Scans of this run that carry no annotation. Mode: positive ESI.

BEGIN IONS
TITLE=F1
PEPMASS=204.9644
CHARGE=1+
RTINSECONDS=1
84.9596 35
98.9866 11
144.9922 20
163.0025 47
175.0016 10
177.9583 13
186.9977 10
190.9959 100
191.9732 9
192.9642 9
END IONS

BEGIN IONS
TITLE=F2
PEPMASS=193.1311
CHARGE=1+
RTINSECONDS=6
84.9597 72
132.9725 80
135.0443 81
146.9671 63
146.9962 49
160.9634 40
164.9797 77
165.0071 100
174.9898 51
178.9509 83
END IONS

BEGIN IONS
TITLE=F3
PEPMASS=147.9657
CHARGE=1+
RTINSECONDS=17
84.9595 100
97.0074 5
102.9699 16
103.9396 4
106.9913 5
111.0231 13
120.9806 5
121.0274 11
121.9495 4
125.0028 11
END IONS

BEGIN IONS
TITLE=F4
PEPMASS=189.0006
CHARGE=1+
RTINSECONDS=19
82.9419 11
118.9633 16
130.9810 6
133.9502 7
146.9947 17
156.9777 11
161.9826 12
170.9902 17
174.9889 64
189.0005 100
END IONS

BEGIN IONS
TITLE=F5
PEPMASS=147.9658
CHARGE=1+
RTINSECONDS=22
84.9596 100
97.0073 5
102.9700 18
103.9394 3
106.9918 6
111.0230 18
120.9807 6
121.0262 8
121.9495 4
125.0026 11
END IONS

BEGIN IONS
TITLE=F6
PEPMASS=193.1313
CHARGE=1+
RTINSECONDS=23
84.9598 82
100.9910 57
132.9715 98
135.0437 89
146.9965 62
164.9806 83
165.0082 100
178.9583 77
183.0183 53
193.1283 60
END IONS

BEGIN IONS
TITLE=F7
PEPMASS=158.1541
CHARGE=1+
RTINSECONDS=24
80.9452 14
98.9555 8
112.9674 13
116.9659 47
129.9854 15
130.9816 100
131.9523 8
144.0009 7
144.9972 50
158.1532 14
END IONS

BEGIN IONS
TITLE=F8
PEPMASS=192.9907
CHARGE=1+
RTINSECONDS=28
84.9596 100
100.9911 46
128.9853 24
146.9955 37
147.0257 44
164.9823 19
165.0059 99
174.9894 30
178.9543 29
183.0178 45
END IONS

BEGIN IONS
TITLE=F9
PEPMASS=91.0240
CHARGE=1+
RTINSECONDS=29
50.9102 4
58.9986 7
59.9410 5
70.9977 9
72.9371 100
77.0082 7
89.0077 6
END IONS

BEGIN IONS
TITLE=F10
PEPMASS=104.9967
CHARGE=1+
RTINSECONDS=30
68.9821 100
69.9829 4
86.9925 63
87.9935 3
END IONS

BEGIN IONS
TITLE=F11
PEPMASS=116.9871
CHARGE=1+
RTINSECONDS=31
58.0653 4
59.0731 6
68.9822 30
72.9371 6
86.9926 53
90.9477 10
91.0239 6
100.1122 5
101.0082 7
105.0032 100
END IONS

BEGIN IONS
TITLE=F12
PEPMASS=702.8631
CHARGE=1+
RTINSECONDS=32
90.9766 40
158.9640 41
226.9512 100
227.9544 2
294.9384 7
362.9260 28
430.9133 11
END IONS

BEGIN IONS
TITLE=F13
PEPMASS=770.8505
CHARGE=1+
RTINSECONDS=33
90.9766 38
158.9639 43
226.9512 100
294.9384 5
362.9259 27
430.9133 17
END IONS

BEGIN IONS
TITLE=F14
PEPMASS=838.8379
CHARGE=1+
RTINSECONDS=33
90.9766 34
158.9640 46
226.9512 100
294.9386 7
362.9258 32
430.9131 33
498.9009 6
566.8877 2
END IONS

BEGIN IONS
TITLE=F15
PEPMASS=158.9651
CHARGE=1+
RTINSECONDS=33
90.9766 100
91.9800 85
92.9809 15
END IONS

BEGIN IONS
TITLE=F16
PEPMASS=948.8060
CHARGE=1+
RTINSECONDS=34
90.9766 34
106.9505 18
158.9640 44
174.9380 15
226.9512 100
242.9252 43
362.9261 24
378.8997 9
430.9133 23
446.8867 7
END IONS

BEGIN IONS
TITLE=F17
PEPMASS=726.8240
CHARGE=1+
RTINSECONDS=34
90.9765 40
106.9509 16
122.9243 14
158.9639 44
216.9225 15
226.9513 69
242.9249 28
283.0697 100
284.0729 13
299.0436 22
END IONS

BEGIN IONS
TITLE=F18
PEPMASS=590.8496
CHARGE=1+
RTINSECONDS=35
206.0551 6
261.0875 20
277.0598 5
283.0694 100
284.0719 11
285.0667 6
299.0434 48
300.0471 3
301.0417 3
543.1458 6
END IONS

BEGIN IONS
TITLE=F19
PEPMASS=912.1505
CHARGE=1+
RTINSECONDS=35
261.0871 19
262.0886 3
277.0589 6
283.0693 100
284.0718 11
285.0661 6
299.0434 26
300.0456 3
301.0381 4
543.1503 9
END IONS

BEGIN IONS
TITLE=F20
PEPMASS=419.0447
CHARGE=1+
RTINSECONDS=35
180.8589 4
194.7852 4
261.0854 6
283.0700 32
299.0435 100
300.0455 6
301.0406 9
330.8366 3
400.9824 8
416.8990 5
END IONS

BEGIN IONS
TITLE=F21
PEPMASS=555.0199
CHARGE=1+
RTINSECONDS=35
169.9843 16
261.0887 8
283.0697 100
283.1240 2
284.0677 5
316.9864 4
331.8665 3
401.9410 3
430.0641 31
END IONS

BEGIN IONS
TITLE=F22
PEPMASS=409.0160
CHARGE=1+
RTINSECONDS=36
149.8851 5
164.9218 20
169.9853 23
261.0861 20
262.0916 35
263.0878 5
283.0691 53
284.0724 100
311.9253 7
350.9886 7
END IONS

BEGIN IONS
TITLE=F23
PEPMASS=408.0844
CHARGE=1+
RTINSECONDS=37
72.0808 3
169.9859 14
170.0575 6
217.9148 3
261.0877 45
262.0904 2
283.0695 100
284.0731 3
END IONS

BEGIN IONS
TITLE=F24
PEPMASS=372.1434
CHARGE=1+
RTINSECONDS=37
80.9480 7
134.0803 6
174.0135 10
174.9983 5
180.8992 5
192.0241 100
216.8939 6
239.1060 87
239.1593 6
240.1097 5
END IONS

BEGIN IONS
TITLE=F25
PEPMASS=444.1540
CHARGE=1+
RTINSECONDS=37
86.0964 4
146.9816 32
158.9958 4
164.9209 4
184.0725 16
206.0548 100
219.0171 7
261.0863 3
283.0675 3
416.9850 4
END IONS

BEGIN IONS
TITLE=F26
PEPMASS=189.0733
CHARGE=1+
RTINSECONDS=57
82.9416 13
118.9632 18
126.0912 9
146.9943 17
156.9768 9
161.9807 14
170.9904 13
174.9891 64
175.9609 8
189.0729 100
END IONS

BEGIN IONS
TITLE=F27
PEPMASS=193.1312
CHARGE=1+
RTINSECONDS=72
84.9597 62
100.9909 40
132.9709 61
135.0442 70
146.9970 43
164.9800 43
165.0081 100
174.9926 36
178.9596 40
183.0186 40
END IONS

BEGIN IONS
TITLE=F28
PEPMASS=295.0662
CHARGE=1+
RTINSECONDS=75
158.9980 5
159.0278 100
208.8842 6
218.8662 17
226.8951 9
230.8693 5
261.8896 6
263.9068 12
277.0545 6
277.9195 6
END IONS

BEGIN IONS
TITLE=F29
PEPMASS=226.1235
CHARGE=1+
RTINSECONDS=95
134.0901 19
135.0971 10
136.0689 11
161.1039 10
162.0832 36
163.0899 16
179.1113 54
180.1180 100
208.9588 9
226.1227 42
END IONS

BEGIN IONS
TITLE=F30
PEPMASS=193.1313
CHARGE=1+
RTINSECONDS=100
84.9598 72
100.9907 46
132.9710 89
135.0440 93
160.9667 46
164.9801 71
165.0075 100
174.9912 61
178.9574 54
193.1279 45
END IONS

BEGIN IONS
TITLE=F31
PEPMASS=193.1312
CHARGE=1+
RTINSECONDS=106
84.9596 27
100.9910 20
132.9722 36
135.0440 100
146.9729 20
146.9967 19
164.9806 31
165.0083 37
178.9599 32
183.0188 19
END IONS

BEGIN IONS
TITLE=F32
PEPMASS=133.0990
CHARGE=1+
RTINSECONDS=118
56.9425 22
72.9373 14
74.9527 17
86.0965 25
86.9526 8
87.1001 100
88.9685 8
90.9478 19
104.9634 33
118.9429 13
END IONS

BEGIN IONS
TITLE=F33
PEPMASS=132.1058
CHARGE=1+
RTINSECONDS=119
56.9424 28
72.9369 15
74.9529 21
86.0965 29
87.1001 100
88.9684 11
90.9475 20
102.9476 11
104.9637 38
118.9430 15
END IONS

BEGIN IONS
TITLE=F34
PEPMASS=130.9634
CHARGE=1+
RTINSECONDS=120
84.9596 30
86.0963 100
102.9696 6
116.9656 3
120.9801 3
END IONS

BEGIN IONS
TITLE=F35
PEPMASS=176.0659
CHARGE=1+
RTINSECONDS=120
84.9595 100
98.9865 21
100.9577 18
102.9700 28
116.9977 20
135.0081 18
144.9930 19
149.0098 30
163.0020 34
176.0650 52
END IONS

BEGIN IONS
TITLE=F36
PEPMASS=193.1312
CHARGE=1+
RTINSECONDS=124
84.9597 76
100.9914 42
116.9752 48
132.9709 97
135.0441 75
146.9965 46
164.9807 79
165.0077 100
178.9562 55
193.1284 52
END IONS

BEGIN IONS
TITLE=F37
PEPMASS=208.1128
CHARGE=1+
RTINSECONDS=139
84.9588 4
135.0962 10
161.1006 6
162.1077 61
163.0027 2
163.1105 3
178.9480 4
190.9503 4
190.9933 5
208.1127 100
END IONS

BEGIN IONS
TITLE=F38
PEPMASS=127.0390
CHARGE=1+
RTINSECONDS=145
57.0445 5
81.0687 7
82.0643 4
95.0079 5
97.0057 5
99.0034 26
109.0273 10
111.0228 6
113.0189 100
127.0357 84
END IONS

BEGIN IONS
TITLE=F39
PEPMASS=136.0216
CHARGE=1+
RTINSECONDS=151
72.9371 8
74.9529 8
84.9593 5
85.9631 5
90.9477 32
91.0544 11
106.9438 4
108.9581 8
118.9430 13
136.0215 100
END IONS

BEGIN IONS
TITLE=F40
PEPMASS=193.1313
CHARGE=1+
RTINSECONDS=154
84.9594 36
116.9755 53
132.9703 100
135.0440 98
146.9673 30
150.9803 35
160.9652 56
164.9799 44
165.0073 50
178.9734 62
END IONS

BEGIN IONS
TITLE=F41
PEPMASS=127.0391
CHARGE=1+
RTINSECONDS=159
57.0445 4
81.0694 4
82.0642 4
95.0082 6
97.0065 5
99.0030 21
109.0271 6
111.0220 6
113.0187 100
127.0356 64
END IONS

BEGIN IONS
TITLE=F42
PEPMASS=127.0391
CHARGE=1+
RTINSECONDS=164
81.0693 4
82.0642 4
84.0434 5
95.0076 4
97.0072 4
99.0033 20
109.0282 7
111.0216 5
113.0188 100
127.0352 61
END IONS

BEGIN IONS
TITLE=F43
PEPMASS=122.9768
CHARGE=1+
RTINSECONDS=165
72.9360 25
79.0532 19
80.0485 12
86.9543 20
90.9019 19
90.9466 20
95.0490 100
99.0030 28
104.9625 13
113.0174 20
END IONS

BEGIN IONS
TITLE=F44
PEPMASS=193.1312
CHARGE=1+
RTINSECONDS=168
84.9600 20
116.9750 29
132.9713 62
135.0442 100
147.9657 18
150.9813 20
160.9650 34
164.9802 22
165.0082 22
178.9733 37
END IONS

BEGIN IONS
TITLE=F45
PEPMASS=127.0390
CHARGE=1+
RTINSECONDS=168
80.9921 4
81.0691 4
82.0650 3
95.0082 5
97.0063 4
99.0033 20
109.0284 7
111.0226 4
113.0189 100
127.0355 62
END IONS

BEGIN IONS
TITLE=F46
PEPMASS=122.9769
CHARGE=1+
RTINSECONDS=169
72.9360 24
79.0530 18
81.0691 12
86.9540 18
90.9021 15
90.9460 19
95.0491 100
99.0014 21
104.9623 17
113.0167 24
END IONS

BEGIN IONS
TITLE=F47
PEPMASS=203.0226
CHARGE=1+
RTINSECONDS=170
56.9649 4
84.9595 3
127.0067 3
152.9852 4
170.9948 34
171.0624 3
173.0031 4
174.9850 6
185.0015 9
189.0043 100
END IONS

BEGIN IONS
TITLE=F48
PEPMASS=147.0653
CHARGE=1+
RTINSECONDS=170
72.0701 16
84.9595 100
88.0764 13
90.9475 35
103.0556 14
119.0864 16
130.0289 19
132.9585 25
132.9790 25
136.9519 19
END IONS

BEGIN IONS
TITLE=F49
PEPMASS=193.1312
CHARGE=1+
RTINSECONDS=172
84.9594 23
116.9754 40
132.9713 68
135.0441 100
147.9656 20
150.9816 26
160.9655 44
164.9797 27
165.0074 24
178.9732 39
END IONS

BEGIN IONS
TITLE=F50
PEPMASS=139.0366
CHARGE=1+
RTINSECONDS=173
74.0965 56
84.9596 100
88.9527 22
102.9702 12
111.0238 16
114.0892 14
END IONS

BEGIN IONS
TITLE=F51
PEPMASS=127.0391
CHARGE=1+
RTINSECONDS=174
57.0442 3
81.0693 3
82.0648 3
95.0079 5
97.0072 4
99.0031 21
109.0271 4
111.0223 5
113.0188 100
127.0355 65
END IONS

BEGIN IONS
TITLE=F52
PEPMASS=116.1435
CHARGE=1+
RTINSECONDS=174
56.9650 2
70.0651 2
71.9517 4
74.0963 4
84.9596 100
88.0752 3
102.9701 17
116.1432 14
END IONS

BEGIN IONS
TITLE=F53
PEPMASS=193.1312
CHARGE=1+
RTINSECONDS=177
84.9594 26
116.9760 52
132.9715 90
135.0440 100
148.9646 27
150.9816 29
160.9655 53
164.9793 35
165.0076 32
178.9727 64
END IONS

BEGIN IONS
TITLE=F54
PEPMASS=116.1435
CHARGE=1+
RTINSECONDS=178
70.0653 2
71.9517 4
74.0961 3
84.9596 100
88.0755 3
102.9701 17
116.1432 13
END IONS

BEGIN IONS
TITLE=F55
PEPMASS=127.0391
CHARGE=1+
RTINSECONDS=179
80.9923 3
81.0694 3
82.0639 4
95.0075 4
97.0060 5
99.0032 22
109.0275 6
111.0219 5
113.0187 100
127.0351 50
END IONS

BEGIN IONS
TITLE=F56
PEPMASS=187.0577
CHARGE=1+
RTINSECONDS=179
80.9451 28
116.9660 30
130.9817 14
131.9530 14
144.9612 10
144.9977 34
154.9833 16
159.9845 20
172.9921 100
187.0568 39
END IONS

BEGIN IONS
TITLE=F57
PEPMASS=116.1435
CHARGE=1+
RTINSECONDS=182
71.9519 3
74.0964 4
84.9596 100
88.0757 3
102.9701 17
116.1433 13
END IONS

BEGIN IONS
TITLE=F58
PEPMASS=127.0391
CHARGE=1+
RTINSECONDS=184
80.9921 3
81.0689 3
82.0642 3
95.0075 5
97.0064 4
99.0031 19
109.0272 4
111.0220 4
113.0187 100
127.0351 57
END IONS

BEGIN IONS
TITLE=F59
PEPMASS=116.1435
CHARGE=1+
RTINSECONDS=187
71.9519 3
74.0965 4
84.9597 100
88.0756 2
102.9703 17
116.1434 14
END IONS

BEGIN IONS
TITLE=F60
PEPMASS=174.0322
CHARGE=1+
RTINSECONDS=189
98.9595 14
114.9640 9
116.9662 9
117.9661 9
131.9819 11
132.0807 13
145.9982 7
159.0143 12
160.0139 100
161.0101 40
END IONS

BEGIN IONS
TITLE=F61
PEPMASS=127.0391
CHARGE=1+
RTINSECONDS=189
57.0447 2
80.9920 3
81.0688 4
82.0642 2
95.0085 6
97.0063 4
99.0031 19
109.0268 4
111.0224 5
113.0188 100
END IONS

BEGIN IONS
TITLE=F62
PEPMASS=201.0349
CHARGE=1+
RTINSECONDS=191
108.9588 12
114.0543 14
144.0135 37
144.9973 48
154.9653 17
159.0130 54
172.9507 14
182.9010 13
186.9661 27
187.0191 100
END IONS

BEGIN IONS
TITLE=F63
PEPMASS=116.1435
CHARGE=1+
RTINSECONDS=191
71.9519 4
74.0965 3
84.9596 100
88.0755 2
102.9701 17
116.1433 12
END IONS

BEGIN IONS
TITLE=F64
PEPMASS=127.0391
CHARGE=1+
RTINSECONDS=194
57.0443 2
80.9923 3
81.0692 4
82.0646 2
95.0080 4
97.0069 3
99.0031 20
109.0272 4
111.0225 5
113.0188 100
END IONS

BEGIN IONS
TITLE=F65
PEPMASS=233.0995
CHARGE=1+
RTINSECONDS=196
84.9593 21
158.9288 18
172.9513 12
192.9649 11
200.9995 12
204.9331 13
205.0052 16
218.9467 38
219.0208 21
233.1017 100
END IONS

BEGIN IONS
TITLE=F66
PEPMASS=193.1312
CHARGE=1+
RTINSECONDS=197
116.9760 59
132.9723 100
135.0441 72
147.9652 35
148.9641 27
150.9771 35
160.9649 58
164.9800 34
178.9769 74
193.1331 26
END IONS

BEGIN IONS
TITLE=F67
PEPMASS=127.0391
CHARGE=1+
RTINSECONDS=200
57.0445 2
80.9930 2
82.0643 2
95.0082 6
97.0066 4
99.0032 19
109.0273 3
111.0223 4
113.0188 100
127.0351 50
END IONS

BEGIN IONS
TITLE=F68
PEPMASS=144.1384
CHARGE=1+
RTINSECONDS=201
56.9649 4
62.0601 5
84.9596 100
98.9866 20
99.0434 4
102.9702 16
116.9971 22
120.9818 5
130.9816 14
135.0077 20
END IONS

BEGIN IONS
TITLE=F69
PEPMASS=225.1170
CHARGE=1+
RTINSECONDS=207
84.9594 4
134.0901 10
136.0689 6
161.1015 6
162.0851 25
179.1114 100
180.1136 5
194.9601 5
210.9504 5
225.1157 41
END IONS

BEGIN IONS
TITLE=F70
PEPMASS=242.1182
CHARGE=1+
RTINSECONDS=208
179.0859 12
183.9118 100
196.9196 18
197.0963 13
201.9223 63
203.9381 13
214.9299 14
219.9329 22
227.9375 44
229.9172 15
END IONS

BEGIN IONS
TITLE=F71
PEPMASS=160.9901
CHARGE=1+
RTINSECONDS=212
96.9376 37
98.9591 30
114.9485 24
115.0144 22
116.9655 27
132.9556 33
132.9773 25
146.9730 20
146.9934 100
159.0139 92
END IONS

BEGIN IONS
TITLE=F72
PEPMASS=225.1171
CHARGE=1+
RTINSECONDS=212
84.9599 5
134.0901 11
136.0705 6
161.1021 5
162.0851 26
179.1114 100
180.1147 5
194.9606 4
210.9515 5
225.1168 40
END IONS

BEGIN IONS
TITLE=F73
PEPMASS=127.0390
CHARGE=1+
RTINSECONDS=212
80.9924 3
82.0649 2
95.0083 6
97.0070 3
99.0032 20
109.0268 4
111.0224 5
113.0188 100
127.0350 54
END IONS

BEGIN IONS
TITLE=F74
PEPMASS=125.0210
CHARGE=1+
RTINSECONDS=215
83.0491 3
88.9526 35
92.9498 5
93.0126 10
97.0077 21
97.0639 5
97.0765 5
106.9632 5
107.0487 3
111.0232 100
END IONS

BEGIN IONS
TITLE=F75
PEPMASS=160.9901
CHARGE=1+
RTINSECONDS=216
92.9499 21
96.9375 38
98.9593 34
114.9483 23
115.0149 23
116.9653 26
132.9556 28
132.9813 26
146.9940 100
159.0137 99
END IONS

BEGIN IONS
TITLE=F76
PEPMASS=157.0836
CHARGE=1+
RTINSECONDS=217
84.9598 19
88.9525 100
92.9495 13
106.9630 20
112.9659 13
114.9711 12
128.9869 21
129.9860 12
143.0010 15
157.0811 53
END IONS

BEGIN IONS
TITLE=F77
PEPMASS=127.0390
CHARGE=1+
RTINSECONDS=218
80.9921 3
81.0691 3
82.0646 2
95.0081 5
97.0067 3
99.0035 20
109.0276 4
111.0223 5
113.0189 100
END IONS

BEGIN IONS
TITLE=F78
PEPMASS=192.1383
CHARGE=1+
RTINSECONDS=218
127.9560 24
132.9694 25
133.0648 25
145.9665 90
160.9648 24
163.9769 100
177.9562 84
178.9753 26
181.9878 24
192.1381 56
END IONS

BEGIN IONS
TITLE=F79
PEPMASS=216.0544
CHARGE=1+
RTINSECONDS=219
84.9596 68
102.9700 7
156.0331 5
157.0269 5
174.0440 3
184.0279 41
185.0077 5
202.0384 100
202.9641 4
203.0180 12
END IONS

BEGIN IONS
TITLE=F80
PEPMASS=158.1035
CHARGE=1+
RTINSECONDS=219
96.9377 15
98.9589 12
100.0756 100
114.9486 11
116.9650 15
130.9814 13
131.9820 20
132.9566 18
145.9975 21
146.9934 40
END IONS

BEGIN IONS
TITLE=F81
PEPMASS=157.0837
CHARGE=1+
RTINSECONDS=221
84.9597 20
88.9525 100
92.9495 17
106.9633 19
112.9660 13
114.9706 14
128.9866 23
129.9856 11
143.0007 18
144.0010 10
END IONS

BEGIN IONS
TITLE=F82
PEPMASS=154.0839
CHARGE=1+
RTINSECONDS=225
84.9597 39
85.9631 28
86.9541 9
90.9034 11
90.9477 14
99.0033 10
104.9631 8
113.0189 100
140.9404 10
141.0131 54
END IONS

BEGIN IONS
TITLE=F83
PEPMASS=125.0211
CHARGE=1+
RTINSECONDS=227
69.0327 4
78.9965 4
79.0541 5
88.9525 24
92.9487 4
93.0128 10
97.0077 19
97.0643 4
106.9633 5
111.0234 100
END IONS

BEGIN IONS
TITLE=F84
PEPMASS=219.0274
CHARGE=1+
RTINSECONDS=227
84.9593 7
172.9479 9
173.0125 5
175.0008 19
186.9982 15
190.9568 6
190.9952 16
203.1423 5
205.0113 100
206.9789 5
END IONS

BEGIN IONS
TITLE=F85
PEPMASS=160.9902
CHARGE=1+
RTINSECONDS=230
96.9379 39
98.9593 28
114.9480 31
115.0145 29
116.9652 25
129.0308 22
132.9563 33
132.9816 24
146.9942 98
159.0136 100
END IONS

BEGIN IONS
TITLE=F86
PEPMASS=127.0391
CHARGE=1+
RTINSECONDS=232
80.9920 3
81.0692 3
95.0081 5
97.0064 3
99.0029 21
109.0270 3
111.0231 6
113.0187 100
END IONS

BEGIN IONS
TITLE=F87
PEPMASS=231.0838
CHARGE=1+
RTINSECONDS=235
84.9596 13
183.9123 32
184.9689 10
198.9857 30
199.9434 9
201.9231 22
203.0196 11
217.0317 9
217.9543 25
231.0841 100
END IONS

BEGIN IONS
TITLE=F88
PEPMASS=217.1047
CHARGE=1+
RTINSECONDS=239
84.9596 4
173.0053 5
183.9113 3
185.0087 12
186.9689 3
189.0028 6
199.0242 4
202.9638 6
203.0173 30
217.1046 100
END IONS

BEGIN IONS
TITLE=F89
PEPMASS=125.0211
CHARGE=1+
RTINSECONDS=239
78.9970 5
84.0802 3
88.9523 24
92.9501 4
93.0127 13
97.0076 17
97.0642 4
97.0765 3
108.0444 3
111.0233 100
END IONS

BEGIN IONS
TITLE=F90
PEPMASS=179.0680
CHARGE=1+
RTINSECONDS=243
72.9372 46
84.9598 58
90.9475 100
104.9631 96
118.9423 62
122.9735 48
132.9582 53
136.9527 68
147.9654 39
150.9695 61
END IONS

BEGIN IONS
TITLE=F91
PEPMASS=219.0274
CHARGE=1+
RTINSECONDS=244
84.9591 8
156.9911 5
172.9535 9
175.0010 18
186.9965 13
187.0298 5
190.9935 17
203.1438 5
205.0107 100
206.9802 5
END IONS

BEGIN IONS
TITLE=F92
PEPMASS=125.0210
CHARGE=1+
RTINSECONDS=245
56.9647 3
78.9968 4
79.0540 4
88.9528 21
93.0128 9
97.0079 15
97.0647 3
106.9634 5
107.0850 3
111.0232 100
END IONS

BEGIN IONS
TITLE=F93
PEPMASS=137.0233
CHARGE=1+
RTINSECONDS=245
74.0963 57
84.9596 100
88.9525 39
96.0785 3
102.9703 18
106.9636 7
111.0231 14
112.9667 4
114.0893 9
120.9815 6
END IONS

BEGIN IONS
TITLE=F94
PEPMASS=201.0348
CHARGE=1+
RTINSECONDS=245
106.9432 18
108.9593 25
130.9815 10
132.9028 10
144.0131 32
144.9969 42
154.9646 27
159.0129 78
186.9652 16
187.0194 100
END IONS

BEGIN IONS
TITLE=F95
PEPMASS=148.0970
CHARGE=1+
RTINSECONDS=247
84.9596 100
88.0757 4
97.0072 3
102.9700 17
106.9919 3
111.0232 9
120.9807 5
121.0258 4
125.0024 6
139.0174 3
END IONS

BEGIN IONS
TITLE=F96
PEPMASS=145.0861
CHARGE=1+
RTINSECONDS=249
56.9649 5
84.9596 100
98.9866 17
102.9701 16
116.9971 20
120.9810 4
130.9817 7
135.0079 16
END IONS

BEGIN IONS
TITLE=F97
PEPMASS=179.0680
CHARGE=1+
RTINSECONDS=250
72.9371 19
84.9595 30
90.9477 43
104.9633 47
118.9425 31
122.9741 22
132.9585 27
136.9532 30
150.9694 30
179.0642 100
END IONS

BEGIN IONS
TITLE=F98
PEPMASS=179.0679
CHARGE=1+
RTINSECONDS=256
84.9596 33
90.9476 47
104.9633 53
118.9425 31
119.0178 21
122.9739 21
132.9583 25
136.9533 30
150.9699 30
179.0640 100
END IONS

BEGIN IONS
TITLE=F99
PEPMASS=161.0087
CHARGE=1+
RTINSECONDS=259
96.9374 45
114.9481 30
115.0146 33
116.9649 30
129.0307 34
132.9567 42
146.9728 35
146.9932 93
159.0134 100
161.0102 69
END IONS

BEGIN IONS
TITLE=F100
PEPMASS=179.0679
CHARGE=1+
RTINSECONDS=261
84.9596 30
90.9477 40
104.9631 42
118.9431 28
119.0186 17
122.9741 19
132.9584 22
136.9533 25
150.9673 29
179.0644 100
END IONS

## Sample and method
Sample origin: Mus musculus
Mass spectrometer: Q Exactive HF
Study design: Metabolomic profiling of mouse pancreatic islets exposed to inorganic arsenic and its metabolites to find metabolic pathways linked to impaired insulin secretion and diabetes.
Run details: material: pancreatic islets
Data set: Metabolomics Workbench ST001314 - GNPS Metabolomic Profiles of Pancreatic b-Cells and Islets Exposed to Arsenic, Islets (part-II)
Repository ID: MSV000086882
